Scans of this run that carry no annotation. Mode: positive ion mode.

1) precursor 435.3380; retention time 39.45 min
322.868 | 1.00
324.918 | 0.39
320.919 | 0.35
291.151 | 0.18
290.120 | 0.17
277.093 | 0.16
276.132 | 0.15
417.413 | 0.14
210.917 | 0.11
128.098 | 0.09
127.062 | 0.08
141.110 | 0.07
323.910 | 0.07
289.270 | 0.07
212.994 | 0.06
275.128 | 0.06
325.961 | 0.04

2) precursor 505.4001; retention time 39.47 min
487.451 | 1.00
488.312 | 0.30
489.030 | 0.15
496.895 | 0.15
351.389 | 0.10
379.363 | 0.10
390.428 | 0.10
397.657 | 0.09
447.363 | 0.09
393.313 | 0.09
477.751 | 0.09
257.289 | 0.09
283.125 | 0.09
463.248 | 0.08
239.245 | 0.08
460.364 | 0.07
427.241 | 0.07
407.392 | 0.07
355.234 | 0.07
456.948 | 0.06
495.835 | 0.06
337.317 | 0.05
169.062 | 0.05
195.156 | 0.05
454.403 | 0.05
415.408 | 0.05
229.184 | 0.05
445.754 | 0.05

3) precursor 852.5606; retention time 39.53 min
793.804 | 1.00
634.204 | 0.90
815.085 | 0.75
543.603 | 0.55
796.444 | 0.53
737.325 | 0.50
754.651 | 0.50
384.167 | 0.47
667.293 | 0.43
465.375 | 0.41
573.040 | 0.40
663.256 | 0.38
745.292 | 0.36
438.351 | 0.35
286.939 | 0.34
592.355 | 0.32
779.467 | 0.28
595.296 | 0.26
416.195 | 0.26
184.053 | 0.26
579.126 | 0.23
765.619 | 0.23
312.238 | 0.23
307.170 | 0.16
709.000 | 0.15
350.176 | 0.14
615.879 | 0.13
590.709 | 0.12

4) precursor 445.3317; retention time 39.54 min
307.190 | 1.00
139.070 | 0.90
289.163 | 0.76
427.388 | 0.58
141.113 | 0.38
429.128 | 0.37
287.016 | 0.35
305.167 | 0.13
428.318 | 0.11
99.077 | 0.08
436.827 | 0.07
387.331 | 0.07
403.325 | 0.06
385.342 | 0.06
363.243 | 0.06
311.373 | 0.06
181.154 | 0.06
148.977 | 0.04

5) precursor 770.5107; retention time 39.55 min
770.510 | 1.00
552.343 | 0.28
184.073 | 0.16
334.176 | 0.11

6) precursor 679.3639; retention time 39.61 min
621.346 | 1.00
537.134 | 0.55
184.073 | 0.43
479.078 | 0.09
285.007 | 0.07
415.180 | 0.07
225.068 | 0.05
185.077 | 0.05
133.086 | 0.05
373.107 | 0.04

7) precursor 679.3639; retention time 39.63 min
660.808 | 1.00
569.357 | 0.59
382.263 | 0.40
652.424 | 0.33
662.221 | 0.30
369.285 | 0.29
492.998 | 0.26
306.830 | 0.24
454.772 | 0.22
367.195 | 0.21
675.394 | 0.19
519.361 | 0.19
317.190 | 0.18
518.429 | 0.17
537.821 | 0.17
576.267 | 0.16
595.080 | 0.16
622.483 | 0.11
546.408 | 0.10
336.374 | 0.10
639.904 | 0.08
564.906 | 0.06

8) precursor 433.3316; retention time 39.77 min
275.077 | 1.00
289.149 | 0.92
141.103 | 0.50
127.063 | 0.42
322.856 | 0.18
320.987 | 0.17
85.118 | 0.15
293.140 | 0.13
307.203 | 0.11
149.020 | 0.08

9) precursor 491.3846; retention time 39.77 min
473.300 | 1.00
474.291 | 0.64
446.263 | 0.61
447.385 | 0.39
431.252 | 0.34
433.378 | 0.29
460.361 | 0.23
414.338 | 0.22
123.011 | 0.16
261.089 | 0.15
449.150 | 0.13
374.278 | 0.12
367.195 | 0.12
403.028 | 0.12
228.983 | 0.12
377.437 | 0.11
139.113 | 0.11
463.481 | 0.11
295.214 | 0.11
277.193 | 0.10
291.174 | 0.10
353.357 | 0.10
279.263 | 0.09
151.116 | 0.09
435.301 | 0.08
317.926 | 0.07
365.228 | 0.07
296.150 | 0.07

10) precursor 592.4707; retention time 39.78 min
592.479 | 1.00
574.486 | 0.42
575.501 | 0.30
183.966 | 0.10
584.197 | 0.09
533.642 | 0.08
573.710 | 0.06
516.437 | 0.06
531.417 | 0.05
534.604 | 0.05
532.367 | 0.05
515.581 | 0.05
505.495 | 0.04
392.415 | 0.04
557.353 | 0.03
547.326 | 0.03
477.581 | 0.03
506.523 | 0.03
181.845 | 0.03
463.228 | 0.03
146.064 | 0.02
548.529 | 0.02
449.354 | 0.02
378.226 | 0.02
329.160 | 0.02
558.304 | 0.02
453.106 | 0.02
323.161 | 0.02

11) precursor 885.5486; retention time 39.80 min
184.073 | 1.00
625.521 | 0.14
185.077 | 0.13
369.280 | 0.06
283.018 | 0.06
287.235 | 0.05
313.252 | 0.05

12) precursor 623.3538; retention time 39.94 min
416.202 | 1.00
481.146 | 0.80
567.363 | 0.61
417.309 | 0.60
339.261 | 0.26
239.007 | 0.24
230.032 | 0.23
337.770 | 0.23
415.209 | 0.21
226.034 | 0.19
313.128 | 0.18
281.216 | 0.16
336.318 | 0.14
503.191 | 0.11
160.933 | 0.11
206.939 | 0.09
285.220 | 0.08
224.922 | 0.08
314.034 | 0.07
563.288 | 0.07
276.943 | 0.07
224.103 | 0.07
321.263 | 0.07
521.473 | 0.07
596.271 | 0.06
535.299 | 0.06
352.258 | 0.05
605.417 | 0.05

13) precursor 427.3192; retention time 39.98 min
269.147 | 1.00
287.205 | 0.24
371.377 | 0.14
128.964 | 0.13
409.466 | 0.10
410.307 | 0.05
111.018 | 0.04

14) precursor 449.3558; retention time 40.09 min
393.111 | 1.00
308.149 | 0.68
309.211 | 0.51
141.099 | 0.45
290.122 | 0.28
291.227 | 0.27
142.131 | 0.24
431.321 | 0.21
307.115 | 0.15
289.138 | 0.10
432.279 | 0.09
329.300 | 0.06
394.123 | 0.05
143.135 | 0.04
389.345 | 0.04

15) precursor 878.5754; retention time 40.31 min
819.614 | 1.00
287.058 | 0.65
861.727 | 0.58
860.477 | 0.47
657.985 | 0.25
697.486 | 0.23
818.657 | 0.23
870.232 | 0.21
850.230 | 0.20
607.488 | 0.19
791.630 | 0.14
804.647 | 0.13
673.852 | 0.12
796.508 | 0.11
623.413 | 0.11
490.457 | 0.10
625.436 | 0.09
720.338 | 0.09
586.462 | 0.09
776.719 | 0.08
324.340 | 0.08
692.576 | 0.08
314.083 | 0.08
463.371 | 0.06
627.447 | 0.06
612.163 | 0.05

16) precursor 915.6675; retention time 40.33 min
469.476 | 1.00
898.173 | 0.16
897.300 | 0.13
774.316 | 0.12
655.528 | 0.10
907.666 | 0.09
872.630 | 0.08
595.406 | 0.08
841.549 | 0.07
900.295 | 0.06
672.639 | 0.06
717.479 | 0.05
831.795 | 0.05
879.396 | 0.05
642.549 | 0.05
485.198 | 0.05
854.064 | 0.04
533.347 | 0.04
561.375 | 0.04
488.241 | 0.04

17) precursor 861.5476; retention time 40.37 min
843.458 | 1.00
505.226 | 0.89
601.649 | 0.60
786.598 | 0.52
817.877 | 0.51
507.247 | 0.46
844.181 | 0.46
699.641 | 0.32
561.347 | 0.32
687.556 | 0.31
483.433 | 0.31
520.141 | 0.28
513.456 | 0.27
185.067 | 0.26
577.358 | 0.24
800.444 | 0.22
501.221 | 0.22
445.470 | 0.22
506.422 | 0.22
397.237 | 0.21
847.113 | 0.17
475.983 | 0.17
523.165 | 0.16
525.204 | 0.16
411.247 | 0.16
774.922 | 0.15
678.755 | 0.15
283.011 | 0.14

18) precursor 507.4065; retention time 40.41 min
489.423 | 1.00
490.368 | 0.33
225.002 | 0.21
471.341 | 0.18
461.542 | 0.18
451.236 | 0.18
447.307 | 0.17
431.346 | 0.15
433.368 | 0.12
445.282 | 0.12
197.096 | 0.11
477.345 | 0.11
450.034 | 0.10
299.168 | 0.10
465.168 | 0.10
385.059 | 0.09
416.239 | 0.09
498.255 | 0.08
253.240 | 0.08
407.380 | 0.07
422.146 | 0.07
123.110 | 0.07
418.075 | 0.07
422.795 | 0.07
380.166 | 0.06
337.318 | 0.06
480.742 | 0.06
347.230 | 0.06

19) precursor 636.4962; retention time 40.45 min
581.293 | 1.00
184.036 | 0.07
593.443 | 0.07
619.482 | 0.05

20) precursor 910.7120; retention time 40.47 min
283.019 | 1.00
285.023 | 0.44
184.073 | 0.43
284.022 | 0.38
265.008 | 0.10
203.052 | 0.08
95.086 | 0.07
286.027 | 0.05
119.086 | 0.05
339.290 | 0.05
650.496 | 0.04

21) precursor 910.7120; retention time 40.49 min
650.555 | 1.00
648.526 | 0.51
649.594 | 0.48
282.915 | 0.18
628.593 | 0.13
647.638 | 0.13
892.500 | 0.11
284.049 | 0.10
285.009 | 0.09
627.560 | 0.08
893.584 | 0.05

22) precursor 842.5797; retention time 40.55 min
622.231 | 1.00
739.565 | 0.99
599.671 | 0.90
825.779 | 0.87
463.452 | 0.85
644.962 | 0.70
450.807 | 0.69
184.020 | 0.69
758.096 | 0.69
784.412 | 0.69
580.625 | 0.64
781.716 | 0.62
832.491 | 0.62
561.066 | 0.53
575.636 | 0.51
586.291 | 0.49
699.250 | 0.43
582.443 | 0.41
810.591 | 0.39
783.101 | 0.37
505.308 | 0.37
785.296 | 0.36
657.730 | 0.35
400.340 | 0.35
478.502 | 0.33
449.403 | 0.32
501.046 | 0.31
672.312 | 0.27

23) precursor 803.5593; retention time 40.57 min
219.082 | 1.00
786.551 | 0.93
785.758 | 0.77
220.092 | 0.74
184.010 | 0.37
730.349 | 0.23
221.145 | 0.21
705.675 | 0.13
618.664 | 0.12
674.243 | 0.09
617.363 | 0.08
203.052 | 0.08
506.210 | 0.05
747.423 | 0.05
560.729 | 0.05
647.628 | 0.04
505.189 | 0.04
561.413 | 0.04

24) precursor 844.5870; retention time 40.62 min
659.660 | 1.00
788.526 | 0.68
672.599 | 0.24
826.727 | 0.22
732.581 | 0.09
825.845 | 0.08
784.658 | 0.07
656.514 | 0.07
183.980 | 0.06
573.665 | 0.06
502.700 | 0.06
673.542 | 0.06
488.176 | 0.05
742.627 | 0.05
746.602 | 0.05
724.782 | 0.05
785.672 | 0.04
451.356 | 0.04
781.281 | 0.04
706.648 | 0.04
761.290 | 0.04

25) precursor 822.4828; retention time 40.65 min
184.073 | 1.00
822.479 | 0.18
386.143 | 0.14
219.173 | 0.13
340.293 | 0.08
318.138 | 0.07
120.965 | 0.07
339.288 | 0.07
146.982 | 0.07
639.508 | 0.07
327.175 | 0.06
626.764 | 0.06
439.408 | 0.06
182.088 | 0.06
363.291 | 0.06
583.950 | 0.05
90.918 | 0.05
203.933 | 0.05
820.055 | 0.05
360.117 | 0.04

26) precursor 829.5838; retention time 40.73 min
184.073 | 1.00
219.175 | 0.38
185.077 | 0.11

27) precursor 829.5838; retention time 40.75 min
612.314 | 1.00
773.688 | 0.63
628.437 | 0.63
754.257 | 0.60
753.596 | 0.56
610.455 | 0.54
811.933 | 0.22
265.153 | 0.16
406.196 | 0.15
549.374 | 0.14
744.796 | 0.14
727.291 | 0.12

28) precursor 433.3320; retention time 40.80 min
320.921 | 1.00
322.917 | 0.71
210.973 | 0.16
289.249 | 0.12
319.012 | 0.10
293.274 | 0.09
377.259 | 0.07
324.189 | 0.07
347.120 | 0.06
275.093 | 0.06
290.099 | 0.05
321.878 | 0.05
391.281 | 0.04

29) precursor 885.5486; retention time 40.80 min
283.019 | 1.00
184.073 | 0.46
284.022 | 0.35
285.024 | 0.25
603.526 | 0.18
625.513 | 0.15
339.289 | 0.08
880.603 | 0.05
736.539 | 0.05
864.381 | 0.05
219.170 | 0.05
552.920 | 0.04
547.254 | 0.04
547.224 | 0.04
243.824 | 0.04
170.946 | 0.04

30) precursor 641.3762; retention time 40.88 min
195.052 | 1.00
623.636 | 0.23
583.008 | 0.12
565.543 | 0.10
624.808 | 0.10
355.215 | 0.09
605.385 | 0.09
459.298 | 0.08
504.103 | 0.08
527.501 | 0.08
513.399 | 0.08
482.380 | 0.07
413.302 | 0.06
597.358 | 0.06
303.042 | 0.06
419.260 | 0.06
589.431 | 0.06
226.079 | 0.06
475.388 | 0.06
633.018 | 0.06
181.126 | 0.06
487.086 | 0.05
293.277 | 0.05
467.094 | 0.05
163.072 | 0.05
255.173 | 0.04
297.235 | 0.04
581.393 | 0.04

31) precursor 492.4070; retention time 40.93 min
474.554 | 1.00
264.309 | 0.34
236.233 | 0.23
447.309 | 0.10
266.250 | 0.07
255.999 | 0.05

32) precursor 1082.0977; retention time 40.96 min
1064.160 | 1.00
1064.922 | 0.98
864.510 | 0.71
337.269 | 0.70
949.900 | 0.44
573.606 | 0.37
959.623 | 0.32
754.948 | 0.28
967.867 | 0.27
847.545 | 0.25
1057.828 | 0.24
849.304 | 0.19
1055.743 | 0.17
920.334 | 0.16
644.979 | 0.13
451.190 | 0.08

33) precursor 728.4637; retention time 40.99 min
184.036 | 1.00
672.404 | 0.19
643.330 | 0.12
510.371 | 0.10
571.599 | 0.09
674.160 | 0.09
445.270 | 0.09
219.111 | 0.08
548.963 | 0.07
699.724 | 0.07
669.531 | 0.06
461.143 | 0.04

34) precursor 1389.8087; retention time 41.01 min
1171.209 | 1.00
952.573 | 0.30
1169.667 | 0.25
733.442 | 0.21
1109.325 | 0.14
1093.499 | 0.14
1172.267 | 0.12
787.416 | 0.12
606.249 | 0.11
899.062 | 0.11
1008.888 | 0.11
734.450 | 0.11
1329.618 | 0.08
1203.656 | 0.07
1238.406 | 0.07
1049.456 | 0.07
601.381 | 0.07
735.480 | 0.06
401.363 | 0.06
1036.140 | 0.05

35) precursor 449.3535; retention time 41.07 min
291.128 | 1.00
309.217 | 0.76
290.163 | 0.64
289.162 | 0.61
308.304 | 0.60
431.431 | 0.16
307.277 | 0.14
306.251 | 0.12
83.115 | 0.11
168.065 | 0.10
99.117 | 0.10
149.054 | 0.09
100.121 | 0.08
311.137 | 0.06
167.038 | 0.05
86.100 | 0.04

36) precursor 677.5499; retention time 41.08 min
184.073 | 1.00
185.077 | 0.30
186.077 | 0.12

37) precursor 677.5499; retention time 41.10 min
183.986 | 1.00
185.050 | 0.47
659.532 | 0.18
186.063 | 0.12
620.105 | 0.09
459.083 | 0.08
493.431 | 0.06
650.522 | 0.06
575.384 | 0.06
667.045 | 0.04
579.677 | 0.04
545.295 | 0.04

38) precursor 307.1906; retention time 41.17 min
149.056 | 1.00
167.052 | 0.84
133.082 | 0.72
289.191 | 0.53
121.045 | 0.38

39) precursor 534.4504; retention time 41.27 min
516.172 | 1.00
517.198 | 0.45
414.226 | 0.43
245.148 | 0.37
297.262 | 0.34
491.333 | 0.26
479.246 | 0.25
392.008 | 0.22
462.393 | 0.20
514.188 | 0.11
380.882 | 0.09
475.023 | 0.09

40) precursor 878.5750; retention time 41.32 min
819.804 | 1.00
819.165 | 0.22
695.469 | 0.21
286.993 | 0.16
755.480 | 0.15
791.711 | 0.15
792.863 | 0.14
820.631 | 0.14
841.753 | 0.13
851.567 | 0.10
796.762 | 0.10
860.718 | 0.10
849.112 | 0.10
773.597 | 0.09
804.552 | 0.09
834.327 | 0.09
793.615 | 0.08
833.444 | 0.07
532.502 | 0.06
738.616 | 0.06
616.240 | 0.05
470.348 | 0.05
329.023 | 0.05
702.496 | 0.05
776.624 | 0.05
775.164 | 0.04
388.034 | 0.04
716.874 | 0.04

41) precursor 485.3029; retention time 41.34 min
426.273 | 1.00
468.049 | 0.92
471.347 | 0.85
305.171 | 0.81
456.496 | 0.81
306.262 | 0.76
385.231 | 0.72
225.173 | 0.71
201.167 | 0.71
362.236 | 0.68
398.439 | 0.62
450.716 | 0.59
365.323 | 0.45
384.340 | 0.41
457.480 | 0.36
339.304 | 0.34
329.236 | 0.32
307.116 | 0.26
109.134 | 0.25
239.197 | 0.24
202.133 | 0.23
476.470 | 0.19
330.280 | 0.16
338.294 | 0.16
466.862 | 0.15

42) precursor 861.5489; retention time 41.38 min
843.547 | 1.00
776.672 | 0.74
401.115 | 0.62
717.597 | 0.46
299.014 | 0.45
848.123 | 0.44
184.086 | 0.40
852.024 | 0.39
801.438 | 0.32
443.353 | 0.31
678.591 | 0.30
597.427 | 0.28
804.338 | 0.27
463.279 | 0.26
366.200 | 0.26
496.981 | 0.24
820.151 | 0.24
505.188 | 0.23
642.365 | 0.22
629.287 | 0.22
774.498 | 0.22
519.429 | 0.20
643.303 | 0.17
512.312 | 0.16
531.601 | 0.13
680.508 | 0.13
480.304 | 0.12
167.947 | 0.11

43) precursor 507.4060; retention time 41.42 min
489.504 | 1.00
447.316 | 0.32
479.534 | 0.20
471.454 | 0.17
381.332 | 0.16
498.897 | 0.15
464.804 | 0.12
498.277 | 0.11
406.841 | 0.11
448.737 | 0.11
463.158 | 0.10
490.436 | 0.09
459.338 | 0.08
221.221 | 0.08
317.382 | 0.08
196.949 | 0.08
461.244 | 0.07
417.682 | 0.06
253.169 | 0.06
239.117 | 0.06
301.178 | 0.06
265.215 | 0.06
378.316 | 0.06
477.402 | 0.06
404.413 | 0.05
392.476 | 0.05
462.113 | 0.05
416.970 | 0.05

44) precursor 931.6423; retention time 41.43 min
286.990 | 1.00
287.993 | 0.18
288.995 | 0.13
309.278 | 0.06
304.997 | 0.05
105.005 | 0.05
764.389 | 0.04
613.453 | 0.04
666.428 | 0.04

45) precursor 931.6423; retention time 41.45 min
287.043 | 1.00
671.572 | 0.53
667.628 | 0.41
288.993 | 0.31
846.579 | 0.30
287.965 | 0.24
887.526 | 0.24
871.399 | 0.21
914.549 | 0.21
789.807 | 0.20
877.234 | 0.19
755.516 | 0.19
463.334 | 0.19
844.696 | 0.19
689.438 | 0.19
913.412 | 0.17
674.626 | 0.17
621.313 | 0.16
765.442 | 0.16
688.212 | 0.15
811.566 | 0.13
388.062 | 0.12
886.415 | 0.12
787.885 | 0.11
905.247 | 0.11
666.657 | 0.11
763.171 | 0.11
894.494 | 0.11

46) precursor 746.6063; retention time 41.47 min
183.975 | 1.00
185.039 | 0.18
649.488 | 0.13
688.556 | 0.12
729.654 | 0.09
730.616 | 0.08
623.617 | 0.07
687.582 | 0.06

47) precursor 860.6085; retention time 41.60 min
860.605 | 1.00
852.556 | 0.42
698.611 | 0.27
285.099 | 0.25
851.861 | 0.22
843.264 | 0.22
818.634 | 0.16
691.586 | 0.16
545.133 | 0.16
474.398 | 0.15
838.825 | 0.15
536.761 | 0.14
758.354 | 0.13
603.311 | 0.12
435.370 | 0.12
347.260 | 0.12
185.105 | 0.10
780.527 | 0.10
443.398 | 0.08
778.498 | 0.08
518.695 | 0.08
184.125 | 0.07
496.377 | 0.07
677.544 | 0.07
804.561 | 0.06
800.561 | 0.05
773.419 | 0.05
600.666 | 0.05

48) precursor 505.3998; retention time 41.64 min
469.358 | 1.00
488.401 | 0.68
444.774 | 0.63
487.719 | 0.60
411.164 | 0.42
223.173 | 0.39
352.165 | 0.39
372.359 | 0.36
464.355 | 0.35
191.205 | 0.34
164.925 | 0.30
265.202 | 0.24
114.864 | 0.04

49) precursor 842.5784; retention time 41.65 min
262.295 | 1.00
680.795 | 0.80
518.684 | 0.77
622.559 | 0.42
502.728 | 0.32
824.650 | 0.32
657.808 | 0.27
666.570 | 0.26
825.672 | 0.21
798.403 | 0.21
662.584 | 0.20
783.565 | 0.15
513.603 | 0.14
781.809 | 0.12
461.329 | 0.11
626.318 | 0.11
507.563 | 0.10
199.016 | 0.10
425.364 | 0.10
837.306 | 0.09
562.298 | 0.09
535.089 | 0.09
488.663 | 0.09
463.460 | 0.09
788.426 | 0.08
503.520 | 0.07
672.446 | 0.07
755.679 | 0.07

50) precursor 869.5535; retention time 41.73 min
609.672 | 1.00
851.766 | 0.14
367.232 | 0.14
512.206 | 0.11
501.339 | 0.10
852.483 | 0.10
287.100 | 0.08
288.972 | 0.08
208.052 | 0.07
627.499 | 0.07
771.835 | 0.07
737.715 | 0.06
807.638 | 0.06
455.537 | 0.06
625.482 | 0.06
267.312 | 0.06
464.500 | 0.06
766.935 | 0.06
724.656 | 0.05
559.471 | 0.05
825.270 | 0.05
813.599 | 0.05
715.613 | 0.05
321.976 | 0.05
633.578 | 0.05
508.198 | 0.04
626.579 | 0.04
610.587 | 0.04

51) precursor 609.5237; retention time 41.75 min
155.112 | 1.00
600.595 | 0.88
597.126 | 0.87
225.257 | 0.79
497.795 | 0.69
564.435 | 0.64
518.365 | 0.58
293.226 | 0.54
311.324 | 0.54
456.373 | 0.51
463.444 | 0.50
398.315 | 0.49
369.350 | 0.47
159.077 | 0.42
592.622 | 0.36
489.505 | 0.34
205.087 | 0.33
351.305 | 0.32
237.233 | 0.31
161.077 | 0.30
153.999 | 0.28
201.182 | 0.28
221.209 | 0.28
280.705 | 0.27
469.279 | 0.27
171.085 | 0.25
135.163 | 0.24
211.156 | 0.23

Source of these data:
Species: Homo sapiens
Mass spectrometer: LTQ Orbitrap Velos
This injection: extract: MPLEx chloroform/methanol, organic phase (lipids); treatment: mock infection; strain: Calu-3; material: cultured lung cells, lipid extract; time: 12 h; method: lipidomics LC-MS/MS, positive mode, C18 column, LTQ Orbitrap Velos
Project: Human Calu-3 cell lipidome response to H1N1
